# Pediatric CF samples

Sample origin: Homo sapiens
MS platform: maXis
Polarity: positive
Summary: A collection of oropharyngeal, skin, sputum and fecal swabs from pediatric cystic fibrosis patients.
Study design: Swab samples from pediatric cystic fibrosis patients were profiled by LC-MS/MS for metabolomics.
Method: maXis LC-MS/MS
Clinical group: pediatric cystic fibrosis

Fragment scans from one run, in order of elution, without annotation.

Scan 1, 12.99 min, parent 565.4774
top, above 50% of base peak | 565.475
high, 20-50% | 158.965
mid, 5-20% | 90.977; 155.083; 226.949; 282.310; 362.920; 563.495
low, below 5% | 133.099; 311.311

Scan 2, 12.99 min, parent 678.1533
top, above 50% of base peak | 365.136
high, 20-50% | 337.104
mid, 5-20% | 157.123; 175.131; 195.148; 233.175; 338.108; 366.142; 607.387; 663.450

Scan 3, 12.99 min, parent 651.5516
top, above 50% of base peak | 337.103
high, 20-50% | 651.554
mid, 5-20% | 255.230; 338.107; 339.110
low, below 5% | 99.047; 195.100; 256.230; 298.283; 649.523

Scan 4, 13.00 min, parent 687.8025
top, above 50% of base peak | 175.131; 233.172; 409.267; 438.288; 447.293; 467.308; 505.333; 679.456; 687.799
high, 20-50% | 157.120

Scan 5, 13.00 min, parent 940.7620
top, above 50% of base peak | 283.263; 284.267
high, 20-50% | 805.581; 940.772
mid, 5-20% | 133.087; 183.212; 315.288; 743.548; 789.491; 937.707

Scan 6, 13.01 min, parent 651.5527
top, above 50% of base peak | 337.103
high, 20-50% | 338.107; 651.549
mid, 5-20% | 255.232; 256.233; 339.112
low, below 5% | 145.105; 195.098; 371.252; 649.536

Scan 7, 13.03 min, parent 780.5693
top, above 50% of base peak | 283.261; 780.575
high, 20-50% | 145.105; 151.111; 177.112; 499.366; 523.331; 777.603; 778.672
mid, 5-20% | 778.630

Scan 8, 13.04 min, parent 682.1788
top, above 50% of base peak | 175.133; 365.135
high, 20-50% | 117.092; 233.174; 337.104; 366.137; 447.292; 505.332; 563.379; 679.459

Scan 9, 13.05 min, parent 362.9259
top, above 50% of base peak | 105.034; 163.075
high, 20-50% | 106.039; 164.079; 243.096
mid, 5-20% | 90.986; 158.965; 183.125; 226.956; 324.179

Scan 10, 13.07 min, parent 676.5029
top, above 50% of base peak | 365.135
high, 20-50% | 337.105
mid, 5-20% | 175.132; 366.138; 673.533
low, below 5% | 117.091; 157.124; 338.106; 389.248; 674.540

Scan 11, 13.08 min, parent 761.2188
top, above 50% of base peak | 175.131; 505.332
high, 20-50% | 186.123; 233.173; 244.162; 395.364; 447.292; 554.877; 737.502; 759.583

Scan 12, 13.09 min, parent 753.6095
top, above 50% of base peak | 109.101; 147.118; 157.126; 283.263; 505.329; 749.596; 750.578; 751.588
high, 20-50% | 81.071; 469.294

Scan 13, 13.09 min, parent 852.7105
top, above 50% of base peak | 283.261
high, 20-50% | 284.260; 337.101; 850.716; 852.719
mid, 5-20% | 117.090; 133.086; 413.290; 539.437; 849.690

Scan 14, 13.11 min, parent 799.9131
top, above 50% of base peak | 175.130; 797.594; 797.646
high, 20-50% | 157.120; 215.141; 226.950; 233.177; 273.173; 291.213; 430.909

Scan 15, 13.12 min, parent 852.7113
top, above 50% of base peak | 283.261
high, 20-50% | 284.266
mid, 5-20% | 134.109; 177.109; 337.102; 539.449; 782.594; 849.706; 850.724; 852.701

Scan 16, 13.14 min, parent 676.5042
top, above 50% of base peak | 365.135
high, 20-50% | 337.104
mid, 5-20% | 338.104; 366.139
low, below 5% | 117.090; 175.134; 233.176; 291.215; 447.289; 674.547

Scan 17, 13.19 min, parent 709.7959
top, above 50% of base peak | 365.133
high, 20-50% | 366.140; 686.797; 687.135
mid, 5-20% | 226.951; 338.108; 572.773; 706.152; 707.401; 707.455

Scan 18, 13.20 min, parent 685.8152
top, above 50% of base peak | 115.075; 117.092; 175.131; 233.173; 389.252; 447.293; 563.373; 621.417; 679.464
high, 20-50% | 505.332

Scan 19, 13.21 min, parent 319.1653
top, above 50% of base peak | 319.163
high, 20-50% | 237.114
mid, 5-20% | 92.048; 213.115; 216.073; 250.132; 262.105; 276.130; 278.138; 287.103

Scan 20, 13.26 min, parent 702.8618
top, above 50% of base peak | 226.952
high, 20-50% | 158.960; 184.072; 365.135
mid, 5-20% | 216.921; 339.287; 362.921; 364.262
low, below 5% | 160.968; 578.496

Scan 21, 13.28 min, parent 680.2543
top, above 50% of base peak | 365.134
high, 20-50% | 337.102; 366.139
mid, 5-20% | 338.105
low, below 5% | 175.134; 200.950; 233.177; 367.143; 536.502; 538.507

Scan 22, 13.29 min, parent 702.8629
top, above 50% of base peak | 184.073; 226.951
high, 20-50% | 158.960; 362.927; 365.132
mid, 5-20% | 292.269; 339.284; 340.288; 373.872; 430.908

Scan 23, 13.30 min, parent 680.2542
top, above 50% of base peak | 365.135
high, 20-50% | 337.104; 366.136
mid, 5-20% | 338.106
low, below 5% | 157.120; 175.131; 226.951; 339.114; 505.342; 537.504

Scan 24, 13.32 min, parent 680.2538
top, above 50% of base peak | 365.135
high, 20-50% | 337.103
mid, 5-20% | 338.107; 366.139
low, below 5% | 99.083; 117.093; 157.122; 233.172; 367.146; 536.502

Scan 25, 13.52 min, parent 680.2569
top, above 50% of base peak | 365.134
high, 20-50% | 337.105; 366.136
mid, 5-20% | 250.942; 338.110; 339.103; 367.153
low, below 5% | 276.879; 346.956; 462.736

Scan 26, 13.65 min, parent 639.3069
top, above 50% of base peak | 325.196; 337.103
high, 20-50% | 149.060
mid, 5-20% | 105.034; 249.040; 250.941; 318.853; 326.200; 338.108; 482.814

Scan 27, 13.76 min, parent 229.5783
top, above 50% of base peak | 105.033; 149.061
high, 20-50% | 179.000
mid, 5-20% | 106.034; 119.086; 123.964; 133.976; 142.966; 197.012; 215.023

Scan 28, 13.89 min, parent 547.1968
top, above 50% of base peak | 337.103
mid, 5-20% | 133.970; 184.957; 250.936; 301.033; 311.251; 394.062; 456.960; 462.690; 526.993
